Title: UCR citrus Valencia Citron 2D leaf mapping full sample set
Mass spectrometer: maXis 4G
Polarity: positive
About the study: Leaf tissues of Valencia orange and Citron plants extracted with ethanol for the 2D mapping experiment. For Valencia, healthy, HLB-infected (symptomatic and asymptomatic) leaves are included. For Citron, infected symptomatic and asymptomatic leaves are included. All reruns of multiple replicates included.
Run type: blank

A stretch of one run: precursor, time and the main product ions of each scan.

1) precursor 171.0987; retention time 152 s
Dominant, >25% | 171.098
Intermediate, 5-25% | 105.885; 125.970; 130.009; 131.998; 134.016; 150.001

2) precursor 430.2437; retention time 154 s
Dominant, >25% | 216.126; 430.247
Intermediate, 5-25% | 210.076; 340.997; 341.103; 357.039; 428.210

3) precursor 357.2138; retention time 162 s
Dominant, >25% | 143.094; 202.110; 216.118; 250.154; 357.215
Intermediate, 5-25% | 123.117; 124.117; 145.049; 156.100; 159.062; 159.968; 183.985; 200.032; 212.092; 236.170; 245.144; 251.156; 274.926; 276.019; 311.029; 318.917; 337.014; 337.096; 341.070; 341.241; 345.936; 351.239
Minor, <5% | 167.040; 187.107; 193.050; 197.140; 234.954; 263.036; 302.144; 315.117; 353.970

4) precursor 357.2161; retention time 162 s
Dominant, >25% | 143.090; 250.153; 357.214
Intermediate, 5-25% | 84.080; 123.115; 124.117; 144.063; 156.099; 159.063; 187.033; 190.127; 202.113; 205.012; 212.898; 213.084; 216.120; 245.149; 272.112; 275.034; 275.116; 282.860; 286.014; 301.951; 314.906; 318.093; 322.982; 326.909; 338.106
Minor, <5% | 101.024; 157.959; 216.062; 217.110; 228.117; 337.128; 341.251; 346.940

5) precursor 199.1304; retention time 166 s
Dominant, >25% | 199.131
Intermediate, 5-25% | 98.974; 113.984; 125.005; 141.092; 146.962; 156.981; 158.005; 158.957; 174.978; 176.028; 177.958; 177.984; 181.112; 181.157
Minor, <5% | 175.959

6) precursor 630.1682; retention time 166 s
Dominant, >25% | 85.027; 153.020; 179.032; 303.090; 304.089; 359.040; 476.109
Intermediate, 5-25% | 129.056; 164.985; 177.053; 252.046; 252.999; 259.042; 270.030; 331.102; 340.062; 341.032; 345.106; 359.002; 377.057; 401.077; 413.126; 431.136; 433.053; 447.121; 449.148; 450.139; 451.160; 465.147; 477.114; 478.117; 503.083; 535.107; 557.167; 611.200; 630.168

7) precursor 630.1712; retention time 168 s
Dominant, >25% | 153.019; 303.085; 304.086; 377.055; 476.115; 477.123; 485.174
Intermediate, 5-25% | 85.032; 147.064; 148.073; 158.997; 161.005; 177.056; 183.031; 203.021; 207.066; 209.873; 234.992; 243.011; 243.054; 251.028; 263.060; 275.039; 303.045; 307.996; 315.963; 325.068; 331.113; 360.041; 408.031; 455.055; 465.118; 466.143; 483.116; 505.017; 523.658

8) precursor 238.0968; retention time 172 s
Dominant, >25% | 82.072; 115.998; 136.932; 138.005; 142.092; 155.070; 188.100; 195.000; 215.070; 238.093
Intermediate, 5-25% | 141.094; 174.053

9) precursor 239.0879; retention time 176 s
Dominant, >25% | 239.089
Intermediate, 5-25% | 151.074

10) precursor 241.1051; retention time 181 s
Dominant, >25% | 241.105
Intermediate, 5-25% | 84.042; 121.098; 125.029; 144.955; 150.966; 162.958; 173.986; 177.951; 180.952; 181.062; 199.035; 201.106; 201.976; 203.000; 209.117; 216.122; 229.937; 230.005; 234.949; 239.086
Minor, <5% | 126.981; 195.951; 213.937

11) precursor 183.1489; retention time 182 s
Dominant, >25% | 156.138; 159.972; 183.151
Intermediate, 5-25% | 97.968; 113.969; 135.932; 141.069; 141.957; 156.909; 157.140; 159.944; 161.104; 179.111

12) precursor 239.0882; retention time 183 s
Dominant, >25% | 239.091
Intermediate, 5-25% | 176.980; 228.099
Minor, <5% | 102.955

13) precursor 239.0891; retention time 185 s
Dominant, >25% | 239.090
Intermediate, 5-25% | 112.987; 129.069; 146.997; 149.043; 157.085; 158.013; 163.971; 168.024; 171.100; 187.054; 188.103; 193.140; 197.050; 199.075; 206.153; 213.932; 219.078; 220.919; 221.982; 229.084; 233.043; 235.091; 236.040
Minor, <5% | 173.076; 183.982; 229.036

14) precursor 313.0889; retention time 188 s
Dominant, >25% | 143.985; 313.090
Intermediate, 5-25% | 99.045; 99.984; 121.101; 174.959; 181.119; 182.059; 199.067; 202.102; 203.093; 209.976; 210.933; 211.990; 216.007; 216.082; 219.012; 221.048; 238.083; 244.903; 253.029; 259.869; 271.008; 281.068; 290.955; 291.086; 292.035; 294.177; 295.048; 302.199; 302.977; 303.096; 304.972; 305.038; 305.898; 306.968

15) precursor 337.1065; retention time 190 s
Dominant, >25% | 337.109
Intermediate, 5-25% | 132.055; 140.901; 145.050; 171.120; 175.003; 178.966; 184.135; 193.025; 204.932; 209.101; 235.969; 237.089; 238.887; 247.041; 248.976; 253.024; 257.084; 258.166; 265.956; 266.055; 266.899; 268.010; 271.196; 271.878; 272.217; 281.056; 281.920; 281.969; 282.055; 297.869; 298.971; 309.123; 311.876; 323.151; 332.009

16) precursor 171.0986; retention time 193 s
Dominant, >25% | 171.098
Intermediate, 5-25% | 95.083; 110.972; 111.059; 128.950; 131.030; 141.958; 149.019; 154.131

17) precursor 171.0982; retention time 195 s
Dominant, >25% | 171.099
Intermediate, 5-25% | 110.101; 111.114; 143.001; 147.990; 148.018; 149.938; 150.016; 153.123
Minor, <5% | 109.097; 150.100

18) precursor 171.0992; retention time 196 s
Dominant, >25% | 171.099
Intermediate, 5-25% | 107.085; 131.003; 131.035; 134.955; 139.037; 148.063; 148.978; 149.968; 153.123; 156.052; 168.023

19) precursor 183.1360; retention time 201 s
Dominant, >25% | 156.137; 183.135
Intermediate, 5-25% | 141.067; 141.957; 159.971; 173.982
Minor, <5% | 74.930; 90.949; 100.943; 102.943; 106.940; 111.941; 112.959; 113.960; 130.967; 131.979; 140.942; 144.001; 146.057; 157.114; 157.139; 159.998; 168.007; 179.046; 180.016

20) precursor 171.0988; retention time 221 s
Dominant, >25% | 171.097
Intermediate, 5-25% | 117.004; 131.938; 139.019; 148.003; 150.011

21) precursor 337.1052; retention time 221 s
Dominant, >25% | 337.105
Intermediate, 5-25% | 115.037; 132.970; 145.035; 150.098; 178.892; 179.020; 187.028; 190.123; 191.901; 194.966; 208.940; 209.081; 219.950; 230.931; 240.009; 245.155; 257.027; 258.087; 267.992; 269.092; 271.703; 275.081; 278.911; 295.102; 295.906; 300.059; 302.951; 312.039; 314.208; 317.190; 317.236; 318.201; 324.213; 331.945; 335.184

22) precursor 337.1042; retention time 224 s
Dominant, >25% | 337.106
Intermediate, 5-25% | 98.975; 103.069; 139.004; 145.058; 146.989; 187.208; 188.005; 188.126; 191.059; 199.145; 199.965; 218.867; 221.960; 231.068; 246.085; 276.058; 281.976; 283.048; 284.193; 285.084; 287.963; 288.983; 295.094; 297.097; 297.919; 302.941; 311.982; 314.708; 315.197; 315.222; 335.119

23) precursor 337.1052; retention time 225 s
Dominant, >25% | 337.107
Intermediate, 5-25% | 105.032; 106.036; 115.959; 145.052; 154.924; 173.103; 177.053; 179.108; 182.123; 184.887; 202.084; 207.969; 215.060; 223.091; 232.050; 233.154; 234.935; 239.094; 240.851; 243.103; 247.119; 248.027; 249.933; 256.040; 265.903; 270.015; 281.122; 284.996; 292.943; 295.912; 295.989; 297.078; 322.675; 327.242; 335.133

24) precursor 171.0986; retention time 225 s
Dominant, >25% | 171.100
Intermediate, 5-25% | 116.015; 148.018; 150.013; 157.070

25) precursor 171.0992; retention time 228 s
Dominant, >25% | 171.100
Intermediate, 5-25% | 100.084; 130.008; 130.994; 133.972; 155.967; 156.061; 159.052; 169.033
Minor, <5% | 163.918

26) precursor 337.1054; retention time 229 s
Dominant, >25% | 337.104
Intermediate, 5-25% | 82.073; 105.025; 114.965; 123.118; 184.170; 193.127; 202.111; 227.058; 228.044; 243.009; 252.849; 259.013; 260.046; 267.931; 270.923; 274.036; 275.018; 277.874; 278.895; 284.695; 285.097; 289.002; 304.967; 309.997; 310.941; 310.960; 315.871; 325.225; 335.231
Minor, <5% | 331.188

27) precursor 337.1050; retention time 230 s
Dominant, >25% | 337.105
Intermediate, 5-25% | 95.086; 123.119; 144.000; 151.041; 169.945; 193.139; 196.245; 204.074; 216.119; 217.077; 226.952; 229.872; 233.114; 246.998; 247.938; 250.966; 254.926; 271.990; 273.969; 274.083; 281.059; 282.885; 283.033; 287.216; 293.069; 325.081; 335.222

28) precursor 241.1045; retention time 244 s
Dominant, >25% | 241.104
Intermediate, 5-25% | 74.960; 83.089; 133.017; 142.012; 143.995; 146.115; 156.936; 157.819; 159.002; 159.947; 174.957; 178.103; 181.036; 183.085; 184.013; 184.994; 186.922; 187.028; 190.039; 194.027; 194.947; 198.973; 200.125; 204.962; 210.982; 214.989; 217.086; 219.051; 232.070

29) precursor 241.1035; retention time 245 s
Dominant, >25% | 241.104
Intermediate, 5-25% | 101.060; 116.982; 140.996; 143.093; 169.975; 175.039; 177.995; 179.031; 179.108; 180.025; 189.993; 208.814; 215.992; 218.038
Minor, <5% | 160.000; 160.976; 173.996; 177.024; 184.132; 193.997; 194.940; 217.077; 217.959; 222.128; 224.087; 235.971; 237.112; 238.129

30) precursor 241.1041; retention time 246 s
Dominant, >25% | 241.105
Intermediate, 5-25% | 105.034; 133.928; 139.079; 141.956; 149.057; 155.997; 159.003; 176.057; 177.074; 187.025; 194.050; 200.911; 204.885; 208.918; 217.115; 218.979; 222.022; 230.138; 235.080
Minor, <5% | 119.078; 166.988; 219.986

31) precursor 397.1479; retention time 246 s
Dominant, >25% | 325.127; 397.149
Intermediate, 5-25% | 145.013; 190.866; 196.031; 251.999; 273.974; 320.946; 328.149; 330.111; 335.653; 336.006; 339.982; 341.287; 361.236; 390.880

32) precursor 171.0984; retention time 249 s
Dominant, >25% | 171.099
Intermediate, 5-25% | 88.023; 88.946; 117.006; 128.981; 129.979; 132.003; 132.024; 150.014; 159.941; 165.971
Minor, <5% | 130.963

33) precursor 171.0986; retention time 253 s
Dominant, >25% | 171.099
Intermediate, 5-25% | 130.005; 148.016; 149.008; 150.047; 153.976; 162.006

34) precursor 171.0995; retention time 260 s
Dominant, >25% | 171.100
Intermediate, 5-25% | 84.957; 113.961; 114.094; 129.990; 135.089; 148.006; 154.022; 155.979; 156.990; 167.953

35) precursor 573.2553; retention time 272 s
Dominant, >25% | 573.251
Intermediate, 5-25% | 83.972; 99.042; 358.898
Minor, <5% | 236.932; 243.897; 287.882; 341.850; 344.138; 357.071; 361.098; 363.072; 373.056; 446.741; 469.237; 473.698; 484.118; 502.213; 504.244; 537.793; 555.010; 564.629

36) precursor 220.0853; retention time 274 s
Dominant, >25% | 220.085
Intermediate, 5-25% | 81.069; 109.062; 123.120; 141.093; 170.090; 176.039; 179.058; 180.058; 197.066; 198.003; 201.041; 205.082; 207.965; 209.061
Minor, <5% | 123.012; 142.092; 143.096; 179.028; 181.109; 182.041; 213.015; 213.035; 215.059

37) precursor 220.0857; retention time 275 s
Dominant, >25% | 141.093; 170.088; 220.087
Intermediate, 5-25% | 89.000; 115.075; 142.085; 147.978; 172.057; 174.021; 177.090; 181.016; 182.068; 187.008; 188.083; 188.105; 192.080; 197.066; 198.976; 206.069; 206.091; 207.036; 210.016; 213.079; 214.077
Minor, <5% | 114.953

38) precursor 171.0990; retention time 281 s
Dominant, >25% | 171.101
Intermediate, 5-25% | 101.064; 131.032; 131.927; 147.047; 148.020; 154.982; 155.001
Minor, <5% | 127.033

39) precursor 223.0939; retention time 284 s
Dominant, >25% | 223.091
Intermediate, 5-25% | 97.966; 113.060; 130.999; 152.062; 153.966; 181.085; 195.080; 200.968

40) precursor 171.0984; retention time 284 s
Dominant, >25% | 171.098
Intermediate, 5-25% | 130.995; 143.044; 145.046; 156.057; 162.996
Minor, <5% | 111.080; 149.942
